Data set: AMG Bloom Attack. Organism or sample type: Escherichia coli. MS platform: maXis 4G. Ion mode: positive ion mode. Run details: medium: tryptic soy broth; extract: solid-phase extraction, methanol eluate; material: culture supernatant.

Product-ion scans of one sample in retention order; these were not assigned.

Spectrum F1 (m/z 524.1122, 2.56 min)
86.0575: 15
116.0183: 28
120.0273: 10
136.0148: 9
169.0583: 71
170.0611: 5
183.0688: 5
185.0828: 18
186.0856: 3
197.0413: 99
198.0446: 9
201.0344: 2
211.0489: 3
213.0653: 23
214.0694: 3
215.0443: 9
217.0410: 3
229.0518: 3
233.0263: 3
245.0221: 3
261.0098: 4
263.0217: 11
296.0648: 2
310.0752: 34
311.0766: 6
312.0541: 100
313.0568: 14
326.0627: 4
357.0529: 2
381.1162: 10
382.1190: 3
408.0112: 5
409.0997: 26
410.1063: 6
425.0906: 6
524.1149: 9

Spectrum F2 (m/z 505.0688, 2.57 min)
86.0556: 6
118.9936: 1
136.0116: 15
137.0144: 2
183.0633: 1
229.0486: 100
230.0514: 11
231.0518: 1
249.0445: 9
250.0466: 2
277.0276: 3

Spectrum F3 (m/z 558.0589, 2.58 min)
98.0118: 1
125.9933: 1
171.0661: 3
195.0184: 1
199.0478: 4
263.0121: 22
264.0149: 3
296.0536: 3
360.0182: 100
361.0208: 24
362.0229: 3

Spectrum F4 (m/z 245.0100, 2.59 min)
98.0121: 9
103.0037: 1
105.0174: 1
120.0220: 48
121.0237: 5
125.0087: 1
126.0177: 1
130.9865: 1
137.0047: 2
148.0027: 1
152.9922: 4
153.9987: 31
155.0029: 3
172.0290: 5
173.0327: 1
199.0285: 1
217.0290: 8
218.0318: 1
245.0098: 100

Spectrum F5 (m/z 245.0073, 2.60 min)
91.0082: 2
98.0108: 12
103.0027: 3
105.0158: 1
111.9704: 1
120.0205: 63
121.0230: 5
125.0092: 2
126.0152: 1
130.9849: 2
137.0029: 1
148.0033: 1
152.9887: 5
153.9967: 46
154.9992: 5
156.0010: 1
172.0276: 7
173.0287: 1
199.0236: 1
217.0256: 6
218.0296: 1
245.0075: 100

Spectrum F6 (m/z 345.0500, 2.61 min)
81.0028: 1
83.0176: 2
86.0525: 23
87.0564: 2
92.9977: 3
95.0121: 2
107.0059: 1
110.0161: 100
111.0176: 4
116.0119: 30
117.0160: 2
122.0097: 1
137.9961: 5
161.0279: 1
165.9792: 7
178.0452: 35
179.0491: 4
183.0576: 5
190.0389: 2
206.0269: 4
211.0399: 3
217.0409: 6
223.0446: 45
224.0451: 4
229.0419: 58
230.0451: 5
231.0393: 1
233.0235: 2
234.0078: 6
251.0262: 79
252.0280: 11
261.0067: 1
279.0055: 2
319.0540: 2
324.0628: 2
330.0292: 4

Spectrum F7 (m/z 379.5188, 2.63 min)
84.0013: 20
86.0521: 4
102.0033: 37
103.0058: 4
118.0269: 100
119.0292: 7
120.0201: 36
141.0309: 9
143.0461: 49
169.0123: 10
169.0498: 8
171.0270: 50
172.0282: 5
183.0217: 18
194.0256: 13
197.0299: 5
199.0081: 25
217.0254: 84
218.0273: 9
226.9890: 52
227.9915: 4
229.0039: 35
229.0422: 4
230.0080: 5
245.0061: 73
246.0099: 8
247.0060: 7
268.0318: 51
269.0346: 8
273.0269: 5
316.0078: 12
326.0102: 19
342.0107: 6
344.0098: 78
345.0120: 13
373.9833: 5

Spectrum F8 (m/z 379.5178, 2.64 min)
84.0013: 28
86.0521: 13
102.0026: 64
116.0112: 13
118.0265: 100
119.0292: 7
120.0196: 35
141.0308: 13
143.0457: 62
144.0469: 8
147.0026: 6
169.0125: 20
169.0472: 11
171.0262: 52
183.0204: 21
194.0258: 9
197.0312: 9
199.0083: 37
217.0253: 97
218.0293: 13
226.9885: 63
227.9909: 7
229.0032: 34
244.0056: 16
245.0054: 83
246.0085: 14
247.0057: 9
268.0310: 51
269.0381: 8
273.0210: 7
316.0068: 16
326.0066: 27
342.0089: 6
344.0080: 91
345.0143: 12
373.9805: 5

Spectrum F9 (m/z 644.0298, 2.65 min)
120.0195: 10
127.0221: 20
141.0309: 3
143.0446: 3
155.0032: 27
156.0064: 3
169.0131: 3
171.0248: 4
183.0224: 4
183.0569: 4
199.0080: 18
217.0245: 16
218.0275: 3
226.9888: 15
229.0049: 10
229.0399: 100
230.0432: 15
244.0064: 3
245.0044: 9
247.0077: 3
268.0318: 4
283.9972: 5
301.9990: 11
344.0096: 48
345.0115: 8
376.0352: 9
387.0432: 3
399.0031: 4
415.0277: 5
491.0027: 3
530.0316: 66
531.0339: 23
532.0364: 6
588.0076: 40
589.0125: 16
590.0133: 3

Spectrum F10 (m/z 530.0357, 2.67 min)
86.0529: 2
120.0203: 5
127.0234: 24
128.0244: 1
155.0042: 22
156.0081: 2
183.0582: 1
186.0315: 1
217.0273: 1
229.0415: 100
230.0446: 11
231.0450: 1
245.0082: 2
256.0186: 1
274.0198: 4
283.9958: 2
302.0000: 12
303.0039: 1
371.0242: 1
376.0375: 8
377.0384: 1
399.0059: 4
512.0344: 2
530.0356: 15

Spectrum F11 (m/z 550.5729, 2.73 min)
86.0608: 8
116.0236: 8
120.0320: 8
127.0344: 5
133.0085: 4
136.0210: 31
137.0233: 3
155.0188: 19
169.0662: 2
171.0434: 2
183.0758: 15
184.0812: 2
211.0599: 4
213.0019: 12
215.0547: 5
217.0470: 15
218.0501: 3
229.0627: 7
230.0218: 100
231.0076: 19
232.0177: 2
235.0512: 19
236.0556: 2
240.0780: 4
245.0289: 10
252.0345: 4
261.0207: 2
263.0337: 12
326.0807: 4
337.0895: 11
338.0913: 5
360.0464: 4
365.0728: 22
366.0736: 4
399.0432: 4
479.0742: 2

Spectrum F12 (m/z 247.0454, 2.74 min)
76.9995: 4
85.0054: 4
91.0183: 5
98.0265: 6
100.0335: 5
103.0156: 6
105.0279: 6
112.9882: 3
113.9871: 3
115.0109: 2
120.0318: 84
121.0359: 13
132.0330: 5
135.0290: 2
145.0452: 3
145.9995: 2
148.0139: 3
156.0254: 3
157.0309: 2
159.0102: 3
173.0429: 7
174.0592: 38
175.0634: 4
201.0236: 3
202.0118: 5
202.0358: 15
205.0104: 3
205.9805: 3
206.0141: 4
212.9663: 3
218.0018: 3
218.0472: 6
219.0616: 21
220.0634: 6
245.0315: 2
247.0455: 100

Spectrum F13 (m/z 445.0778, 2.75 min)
86.0631: 9
91.0191: 3
116.0263: 13
119.0037: 6
120.0343: 10
127.0382: 13
136.0241: 100
137.0263: 8
155.0233: 17
156.0248: 2
183.0816: 3
217.0521: 27
218.0571: 3
229.0687: 67
230.0705: 5
235.0565: 69
236.0584: 9
245.0370: 24
246.0379: 5
263.0401: 24
264.0447: 3
286.0703: 13
287.0693: 2
314.0664: 2
337.0960: 4
342.0549: 2
360.0553: 5
365.0798: 3
371.0714: 3
383.0845: 66
384.0881: 14
385.0936: 3
399.0530: 31
400.0564: 7
408.0387: 3
417.0559: 3

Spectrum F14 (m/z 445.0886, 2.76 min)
86.0654: 8
91.0210: 3
116.0281: 4
119.0068: 3
120.0381: 11
127.0419: 10
136.0274: 100
137.0312: 8
155.0263: 17
156.0292: 2
183.0862: 2
217.0567: 22
218.0604: 4
229.0744: 56
230.0773: 8
235.0619: 52
236.0645: 9
245.0423: 21
246.0428: 4
252.0442: 3
254.0628: 2
261.0303: 2
263.0473: 21
264.0475: 3
270.0504: 2
286.0767: 12
302.0446: 2
314.0684: 2
337.1071: 3
360.0656: 6
383.0945: 62
384.0977: 13
385.0963: 2
399.0625: 31
400.0673: 7
417.0644: 3

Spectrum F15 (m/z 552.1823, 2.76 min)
86.0656: 16
98.0241: 3
116.0248: 1
120.0373: 3
126.0098: 4
136.0258: 2
148.0244: 1
165.0792: 1
183.0844: 23
184.0897: 5
187.0402: 1
195.0412: 1
211.0698: 29
212.0713: 4
215.0665: 1
229.0742: 100
230.0325: 5
230.0772: 12
231.0146: 1
231.0357: 2
231.0804: 2
235.0627: 2
245.0427: 1
296.1289: 2
306.1090: 3
324.1143: 31
325.1183: 3
326.0967: 3
337.1061: 1
342.1167: 10
343.1209: 2
365.0902: 1
421.1284: 2
439.1374: 9
440.1396: 2
552.1818: 87

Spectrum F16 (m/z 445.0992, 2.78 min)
86.0666: 10
91.0238: 5
116.0339: 3
118.0257: 2
119.0087: 5
120.0409: 16
127.0443: 15
128.0486: 2
136.0305: 100
137.0333: 8
155.0301: 22
156.0333: 2
183.0898: 3
217.0626: 28
218.0665: 3
229.0799: 61
230.0822: 8
235.0671: 62
236.0691: 8
245.0478: 21
246.0526: 4
252.0526: 2
261.0379: 3
263.0538: 18
264.0567: 4
270.0594: 2
286.0839: 16
287.0862: 2
337.1130: 3
360.0738: 4
371.0876: 2
383.1040: 60
384.1067: 12
399.0720: 28
400.0746: 8
417.0734: 2

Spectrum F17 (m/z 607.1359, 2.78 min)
86.0671: 7
116.0321: 3
120.0390: 5
127.0430: 4
133.0177: 4
136.0300: 19
137.0331: 3
155.0300: 14
183.0883: 9
185.1038: 12
211.0751: 2
213.0173: 9
213.0901: 14
217.0619: 9
218.0645: 2
229.0790: 2
230.0387: 100
231.0402: 13
233.0530: 3
240.0907: 4
245.0497: 7
252.0521: 3
259.0717: 3
261.0370: 2
287.0568: 3
337.1110: 7
365.0988: 8
366.1002: 2
376.0994: 4
377.1030: 2
399.0700: 3
408.0566: 3
473.1232: 2
592.1435: 2
594.1290: 9
595.1335: 3

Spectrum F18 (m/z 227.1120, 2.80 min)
82.0406: 1
83.0499: 1
86.0501: 2
86.0718: 49
87.0737: 4
96.0208: 1
98.0711: 2
114.0456: 1
114.0615: 4
115.0223: 1
125.0362: 1
126.0532: 1
130.0342: 1
142.0701: 1
143.0781: 3
152.0652: 2
154.1152: 22
154.1747: 1
155.1137: 1
163.0758: 1
170.0599: 1
171.0728: 2
182.0338: 1
182.0661: 1
182.1038: 9
183.0510: 2
183.1046: 2
184.0439: 1
199.1257: 22
200.1261: 2
209.0496: 1
211.0374: 1
227.1115: 100

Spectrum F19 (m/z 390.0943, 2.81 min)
84.0205: 13
86.0715: 49
87.0743: 5
91.0284: 3
116.0385: 4
120.0462: 100
121.0502: 9
126.0186: 3
129.0314: 3
130.0282: 10
132.0639: 48
133.0686: 3
144.0403: 4
159.0498: 3
166.0388: 39
167.0393: 5
183.0400: 10
184.0223: 10
184.0437: 7
185.0276: 7
186.0398: 6
188.0168: 3
197.0737: 22
219.0861: 3
225.0670: 3
229.0297: 13
230.0361: 15
231.0468: 53
232.0506: 3
244.0657: 3
247.0754: 6
259.0386: 4
274.0301: 3
279.0894: 5
388.0844: 6
390.0924: 5

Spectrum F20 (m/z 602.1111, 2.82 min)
86.0735: 12
104.0271: 3
116.0398: 63
120.0499: 46
136.0413: 10
155.0412: 4
160.0105: 10
161.0112: 4
167.0390: 43
168.0391: 3
183.1022: 4
212.0506: 3
215.0289: 6
217.0784: 100
218.0818: 18
229.0976: 6
230.0524: 6
243.0184: 7
245.0650: 60
246.0694: 9
257.0293: 6
263.0698: 18
265.0859: 6
273.0660: 5
274.0645: 4
312.0564: 4
329.0955: 7
340.0459: 86
341.0472: 17
360.0997: 100
361.1030: 19
459.0892: 58
460.0926: 14
487.0773: 43
488.0805: 12
602.1068: 13

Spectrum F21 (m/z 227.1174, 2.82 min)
84.0183: 1
84.0598: 1
86.0735: 53
87.0764: 2
97.0355: 4
98.0673: 3
99.0736: 1
112.0559: 1
112.0818: 1
113.0058: 1
114.0621: 9
115.0645: 1
126.0566: 2
138.0848: 2
141.0533: 3
143.0805: 1
153.0650: 1
154.0470: 1
154.1188: 11
155.1270: 3
168.0551: 1
170.0609: 3
172.0361: 2
181.0507: 4
182.1082: 21
183.0440: 2
183.1101: 1
199.1282: 10
200.1261: 1
200.1536: 1
204.0498: 1
211.0478: 2
225.1023: 1
227.1175: 100

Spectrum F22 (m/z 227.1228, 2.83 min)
86.0756: 40
87.0800: 1
91.0349: 2
95.0276: 1
98.0740: 1
109.0607: 1
112.9916: 1
114.0639: 11
115.0485: 1
125.0308: 1
126.0602: 1
127.0255: 1
127.0627: 1
133.0031: 1
152.0719: 1
154.0055: 1
154.1219: 13
155.0047: 1
155.1322: 2
156.1271: 1
163.9001: 1
171.0573: 1
181.0460: 1
181.1153: 1
182.1121: 21
183.0473: 4
183.0905: 2
183.1164: 3
199.1345: 9
200.1493: 2
209.0789: 1
210.1030: 1
211.0526: 1
211.1429: 1
212.0193: 1
227.1229: 100

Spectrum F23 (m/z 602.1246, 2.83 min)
86.0772: 5
104.0267: 4
116.0431: 48
120.0530: 23
136.0447: 6
155.0444: 3
167.0427: 29
168.0453: 3
183.1065: 5
209.0465: 3
213.1112: 3
215.0349: 7
217.0832: 83
218.0853: 6
229.0990: 10
230.0576: 6
241.0970: 3
243.0254: 4
245.0710: 49
246.0745: 9
257.0380: 8
263.0806: 15
264.0807: 3
274.0537: 3
329.1026: 4
330.0884: 6
340.0533: 63
341.0567: 9
342.0493: 4
360.1085: 100
361.1128: 21
459.0989: 39
460.1063: 14
487.0878: 35
488.0957: 7
602.1188: 9

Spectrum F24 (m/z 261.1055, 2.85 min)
85.0202: 2
86.0779: 19
87.0778: 2
91.0341: 7
103.0342: 4
105.0468: 10
113.0129: 4
114.0148: 2
114.0687: 9
119.0445: 3
120.0546: 99
121.0592: 5
129.0410: 3
132.0515: 3
133.0585: 2
136.0474: 2
141.0699: 1
143.0419: 2
144.0508: 1
146.0340: 1
146.0634: 3
148.0467: 2
153.0339: 2
160.0439: 1
170.0699: 2
188.1031: 21
189.1040: 3
198.0503: 1
200.0359: 1
202.0449: 2
216.0881: 12
217.0988: 2
230.7387: 1
233.1158: 21
234.1248: 2
261.1053: 100

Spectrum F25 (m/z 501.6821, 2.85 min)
86.0778: 37
116.0459: 3
119.0236: 4
120.0541: 17
127.0591: 15
136.0472: 60
137.0500: 7
155.0493: 28
156.0528: 3
183.1119: 10
185.1259: 59
186.1288: 6
188.1034: 3
211.0967: 4
213.1154: 46
214.1194: 5
217.0887: 29
218.0902: 3
229.1066: 100
230.1105: 11
233.0788: 7
245.0771: 19
246.0786: 4
261.0701: 7
286.1157: 21
310.1490: 3
337.1516: 4
358.1405: 4
376.1422: 9
383.1502: 55
384.1554: 14
388.1033: 5
399.1197: 23
400.1220: 5
408.1066: 9
473.1720: 4

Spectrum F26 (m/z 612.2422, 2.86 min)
86.0794: 16
101.0520: 9
118.0637: 11
120.0583: 26
126.0334: 7
167.0862: 7
169.1010: 12
171.1173: 46
174.0338: 100
175.0361: 12
183.1156: 8
195.0762: 13
197.0927: 13
199.0714: 18
199.1081: 76
200.1072: 8
217.0938: 20
227.0603: 31
229.0746: 12
229.1129: 13
230.0704: 25
245.0714: 46
246.0741: 6
259.1077: 28
260.1097: 7
287.0976: 75
288.0990: 11
296.1414: 9
298.1580: 21
342.1180: 19
344.1189: 83
345.1200: 15
395.1961: 8
455.1816: 10
583.2155: 30
584.2186: 13

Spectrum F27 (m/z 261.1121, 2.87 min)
86.0792: 42
86.1086: 4
105.0443: 2
107.0288: 4
113.0137: 10
113.0387: 3
114.0720: 8
115.0819: 3
116.0533: 2
118.0503: 3
120.0587: 69
121.0595: 9
128.0362: 2
131.0220: 4
132.0564: 4
136.0515: 5
137.0421: 2
140.0768: 2
146.0648: 2
148.0641: 2
153.0299: 2
154.0399: 4
170.0702: 5
172.0877: 3
176.0453: 2
188.1097: 23
200.1114: 2
206.0416: 4
216.0980: 13
219.0585: 3
220.0698: 10
233.1227: 24
234.1230: 7
243.0767: 2
244.0578: 2
261.1125: 100

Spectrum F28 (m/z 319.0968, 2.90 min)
86.0883: 2
91.0414: 2
105.0301: 2
117.0258: 2
119.0434: 4
120.0323: 2
120.0653: 6
126.0650: 3
132.0387: 7
160.0226: 10
160.0610: 2
166.0645: 4
175.0372: 2
178.0362: 89
179.0377: 8
184.0602: 3
187.0367: 10
188.0247: 3
200.0541: 2
205.0438: 15
206.0268: 28
207.0316: 2
210.0788: 2
224.0907: 4
238.0838: 2
252.0734: 3
255.0904: 5
273.0391: 3
273.0967: 100
274.0893: 6
275.0858: 2
296.1342: 2
296.7694: 4
304.0519: 5
317.1069: 3
319.0952: 27

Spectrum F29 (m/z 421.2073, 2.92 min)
121.0648: 1
124.1004: 1
135.0822: 1
136.0868: 2
137.0583: 2
151.1089: 60
152.1111: 7
169.1177: 3
179.1007: 12
180.1023: 2
207.0943: 100
208.0977: 11
209.1021: 1
215.1197: 68
216.1219: 6
421.2125: 1

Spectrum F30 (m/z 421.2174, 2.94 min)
95.0534: 1
109.0733: 1
116.0637: 2
124.1014: 2
128.1008: 1
134.0635: 2
135.0805: 2
136.0909: 2
137.0632: 2
151.1118: 65
152.1172: 5
153.0942: 1
156.0666: 2
166.0801: 2
167.1019: 2
168.1151: 1
169.1215: 3
179.1070: 17
180.1115: 2
181.1255: 1
184.0633: 2
207.0988: 100
208.1034: 14
215.1239: 68
216.1271: 6
217.1281: 1
221.0647: 1
223.0947: 1
230.0920: 1
230.1449: 2
231.0846: 1
245.0892: 3
273.1011: 1
287.1550: 1
309.0668: 1
421.2152: 2

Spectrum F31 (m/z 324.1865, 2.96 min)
95.0578: 2
109.0759: 1
121.0721: 4
122.0796: 1
122.0915: 1
123.0881: 3
124.1098: 1
133.0719: 1
135.0894: 1
136.0592: 1
136.0979: 1
137.0680: 13
138.0742: 1
149.0691: 1
150.0750: 10
151.0835: 5
151.1192: 20
152.0908: 2
152.1239: 3
164.0891: 2
165.0965: 1
166.1050: 1
167.1138: 4
178.0695: 8
179.0739: 1
179.1145: 45
180.1163: 3
181.1292: 1
192.0858: 1
194.1227: 1
207.1092: 30
208.1137: 6
225.1225: 1
278.1812: 2
295.1514: 1
324.1862: 100

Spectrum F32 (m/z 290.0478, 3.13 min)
103.0552: 2
110.0686: 2
115.0550: 1
128.0558: 1
132.0424: 4
133.0282: 3
147.0230: 1
154.0697: 5
159.0403: 2
160.0400: 8
163.0209: 2
171.0231: 4
172.9976: 1
178.1423: 1
182.0603: 2
183.0434: 2
188.9981: 3
198.0358: 2
199.0226: 6
210.0535: 14
211.0642: 3
212.0722: 2
216.0115: 41
217.0150: 6
218.0150: 2
223.1522: 1
226.0327: 2
227.0171: 6
228.0223: 2
229.0259: 2
230.0264: 2
243.0341: 1
244.0419: 71
245.0478: 7
246.0401: 3
290.0490: 100

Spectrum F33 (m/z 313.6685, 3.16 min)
86.0952: 24
87.0988: 1
116.0694: 75
117.0709: 3
132.0554: 5
133.0388: 1
136.0504: 2
160.0499: 17
161.0527: 3
178.0607: 92
179.0649: 4
180.0643: 1
183.1495: 8
186.0997: 2
188.0457: 10
194.1164: 1
205.0713: 5
206.0554: 57
207.0587: 5
217.0700: 4
218.0762: 1
231.0887: 4
255.1239: 5
256.1272: 2
273.1339: 100
274.1369: 17
275.1427: 2
301.1298: 54
302.1301: 9
303.1373: 1

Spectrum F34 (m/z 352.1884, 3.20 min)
82.0655: 1
84.0461: 1
96.0782: 1
116.0701: 1
123.0538: 8
124.0592: 1
130.0650: 1
137.0724: 2
137.1070: 4
150.0876: 2
161.1075: 1
178.0735: 2
179.1187: 54
180.1211: 3
194.1185: 7
195.1193: 2
207.1149: 4
235.1079: 100
236.1114: 10
237.1156: 3
278.1867: 2
279.2066: 2
307.2020: 2
352.1878: 48

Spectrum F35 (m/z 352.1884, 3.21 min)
84.0455: 3
86.0936: 2
96.0826: 2
116.0708: 4
120.0791: 2
123.0561: 11
123.0895: 2
132.1001: 2
137.0697: 2
137.1070: 4
153.0700: 2
167.1178: 3
170.0980: 2
179.0786: 2
179.1187: 42
180.0904: 1
180.1181: 4
182.0602: 1
193.1323: 3
194.1192: 9
195.1169: 2
196.1287: 3
199.0728: 1
206.0728: 1
207.1152: 3
211.1368: 2
235.1082: 100
236.1110: 21
239.1356: 2
279.2065: 4
288.1439: 2
297.1428: 1
306.1550: 2
307.2025: 4
350.1494: 2
352.1885: 74

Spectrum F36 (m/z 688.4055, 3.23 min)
86.0965: 12
120.0790: 10
136.0745: 14
183.1479: 11
193.1730: 8
195.1100: 5
197.1267: 6
199.1134: 7
206.0824: 12
215.1382: 8
221.1670: 9
224.0892: 7
229.1538: 32
230.1168: 13
238.1163: 6
244.1296: 39
245.1173: 21
249.1596: 46
251.1048: 32
255.1524: 8
284.1255: 6
288.1271: 5
319.1682: 6
326.2101: 100
327.2115: 11
336.1931: 11
337.1957: 6
344.1812: 13
364.1870: 19
365.1935: 6
440.2524: 34
441.2531: 6
447.1892: 14
583.3346: 6
685.3239: 7
686.3555: 8

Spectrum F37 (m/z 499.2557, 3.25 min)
86.0981: 19
91.0519: 12
116.0711: 20
126.0535: 10
127.0866: 13
130.0663: 15
136.0772: 17
143.0724: 14
144.0441: 15
144.0783: 22
163.0925: 12
169.0698: 11
180.1025: 43
181.1336: 11
182.1193: 15
183.0932: 12
186.0889: 10
209.1288: 24
211.1434: 12
229.1546: 76
244.0954: 16
244.1325: 35
264.1327: 16
272.1295: 29
286.1386: 14
286.1762: 12
287.1809: 10
290.1294: 13
315.1707: 34
318.1832: 11
342.1853: 17
343.1659: 100
344.1708: 18
371.1643: 25
383.2232: 29
468.2144: 22

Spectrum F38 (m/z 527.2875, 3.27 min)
86.0949: 2
131.0484: 1
143.0713: 1
144.0818: 1
145.0620: 3
155.0652: 1
172.0754: 13
173.0766: 1
185.0496: 4
200.0704: 100
201.0735: 14
202.0712: 1
210.1329: 1
215.1396: 2
229.1535: 19
230.1571: 3
271.1439: 41
272.1453: 7
299.1388: 47
300.1425: 8

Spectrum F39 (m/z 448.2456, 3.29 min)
86.0951: 12
116.0707: 3
118.0883: 5
120.0805: 100
121.0846: 8
122.0906: 4
132.1008: 9
136.0741: 4
144.0815: 3
156.1005: 6
158.0950: 5
168.0813: 4
169.0764: 3
170.0951: 5
183.0935: 5
184.0913: 4
188.0700: 7
190.0865: 5
205.0977: 4
206.1179: 8
215.0845: 7
216.1006: 16
221.1274: 3
229.1001: 7
255.1158: 6
255.1515: 6
265.1553: 7
289.1575: 4
317.1532: 4
331.1687: 6
402.1812: 6
403.1869: 3
420.1917: 24
421.1956: 5
446.1784: 4
446.2192: 3

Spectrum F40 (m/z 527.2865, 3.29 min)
86.0953: 4
116.0584: 3
120.0812: 3
121.0786: 3
144.0850: 3
145.0646: 6
150.0849: 3
172.0744: 16
173.0883: 3
182.0936: 2
183.1050: 3
197.1393: 2
200.0701: 100
201.0738: 18
210.0808: 4
219.1005: 3
229.1558: 21
230.1580: 4
235.1080: 5
253.1267: 2
255.1100: 3
260.1129: 3
271.1443: 38
272.1504: 12
299.1403: 44
300.1439: 9
301.1406: 4
303.1693: 4
303.6891: 3
304.1759: 5
356.1681: 3
365.2223: 5
368.1819: 3
370.1808: 4
444.2520: 3
509.2773: 2
